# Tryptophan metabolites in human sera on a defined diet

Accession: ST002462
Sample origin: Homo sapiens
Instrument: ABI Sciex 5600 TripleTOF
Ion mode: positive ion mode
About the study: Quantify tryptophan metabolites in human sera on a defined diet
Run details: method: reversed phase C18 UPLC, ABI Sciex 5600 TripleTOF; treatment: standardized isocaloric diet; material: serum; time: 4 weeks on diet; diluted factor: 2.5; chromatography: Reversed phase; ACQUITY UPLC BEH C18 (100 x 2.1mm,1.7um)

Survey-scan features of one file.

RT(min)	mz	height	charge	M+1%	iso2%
3.03	146.074	7.6e3	1	11	-
3.03	144.094	3.4e3	-	-	-
3.03	170.077	1.8e3	-	-	-
3.22	185.099	7.4e2	-	-	-
3.26	155.085	7.2e2	-	-	-
3.38	126.102	7.5e2	-	-	-
3.41	352.352	1.8e3	1	37	-
3.45	79.027	8.9e2	-	-	-
3.53	181.089	6.9e3	1	18	-
3.84	199.116	1.5e3	-	-	-
3.84	239.113	1.0e3	-	-	-
3.84	114.100	9.0e2	-	-	-
3.84	181.103	8.4e2	-	-	-
3.95	112.965	1.7e3	-	-	-
3.95	231.144	1.4e3	-	-	-
3.95	352.351	1.3e3	-	-	-
3.95	186.974	8.2e2	-	-	-
3.95	113.972	8.1e2	-	-	-
3.95	353.357	7.9e2	-	-	-
3.95	195.084	7.1e2	-	-	-
3.95	189.093	7.0e2	-	-	-
4.10	169.102	8.1e3	-	-	-
4.10	151.089	5.9e3	-	-	-
4.10	123.091	5.4e3	1	17	-
4.10	187.115	3.4e3	-	-	-
4.10	258.046	2.6e3	-	-	-
4.10	170.106	1.9e3	-	-	-
4.10	95.093	1.5e3	-	-	-
4.10	141.104	1.3e3	-	-	-
4.10	105.078	9.2e2	-	-	-
4.14	173.097	1.5e3	-	-	-
4.14	213.094	9.7e2	-	-	-
4.30	153.105	7.9e2	-	-	-
4.33	305.189	1.2e3	-	-	-
4.33	156.115	1.0e3	-	-	-
4.33	173.096	8.5e2	-	-	-
4.41	158.976	2.6e3	1	14	-
4.41	96.968	2.6e3	-	-	-
4.41	130.978	2.0e3	-	-	-
4.41	160.148	1.5e3	-	-	-
4.41	352.353	1.5e3	-	-	-
4.41	136.074	1.0e3	1	8	-
4.41	117.944	9.1e2	-	-	-
4.41	353.355	8.5e2	-	-	-
4.41	115.973	8.1e2	-	-	-
4.41	89.946	7.9e2	-	-	-
4.41	391.328	7.4e2	-	-	-
4.41	98.969	7.3e2	-	-	-
4.41	209.101	6.9e2	-	-	-
4.45	197.147	1.1e3	-	-	-
4.64	275.172	5.3e3	-	-	-
4.68	253.131	1.8e3	-	-	-
4.68	211.115	1.5e3	1	13	-
4.68	153.104	1.0e3	-	-	-
4.68	213.132	9.1e2	1	15	-
4.68	171.117	6.9e2	-	-	-
4.79	217.129	2.1e3	-	-	-
4.79	257.127	1.9e3	-	-	-
4.79	180.083	1.3e3	-	-	-
4.91	130.061	8.7e2	-	-	-
4.99	169.101	1.1e3	-	-	-
4.99	123.090	7.7e2	-	-	-
4.99	151.089	7.4e2	-	-	-
5.10	187.115	5.2e3	-	-	-
5.10	227.113	5.1e3	-	-	-
5.14	120.091	1.5e3	-	-	-
5.18	195.100	5.5e3	-	-	-
5.18	196.103	1.5e3	-	-	-
5.18	194.096	9.0e2	-	-	-
5.18	167.103	6.8e2	-	-	-
5.29	183.119	9.2e2	-	-	-
5.37	289.193	9.5e2	1	17	-
5.41	209.100	3.8e3	-	-	-
5.41	123.091	1.3e3	-	-	-
5.41	258.045	9.9e2	-	-	-
5.41	187.114	8.4e2	-	-	-
5.41	151.089	7.4e2	-	-	-
5.56	227.151	6.8e3	-	-	-
5.56	285.162	6.5e3	1	29	-
5.56	245.164	3.0e3	-	-	-
5.56	316.096	2.0e3	-	-	-
5.56	228.154	2.0e3	-	-	-
5.56	169.102	1.9e3	-	-	-
5.56	123.091	8.3e2	-	-	-
5.60	170.134	4.5e3	-	-	-
5.60	153.105	8.2e2	-	-	-
5.75	211.165	6.5e2	-	-	-
5.87	241.130	2.2e3	-	-	-
5.87	333.225	1.3e3	1	25	-
5.87	183.120	1.1e3	-	-	-
5.98	276.157	4.3e3	-	-	-
6.06	194.135	3.3e3	1	15	-
6.06	172.150	2.2e3	1	12	-
6.06	155.121	1.7e3	1	16	-
6.06	109.110	8.6e2	-	-	-
6.17	201.132	6.0e3	-	-	-
6.17	241.129	5.8e3	-	-	-
6.17	186.240	8.7e2	1	23	-
6.17	289.182	7.6e2	-	-	-
6.17	418.242	6.5e2	-	-	-
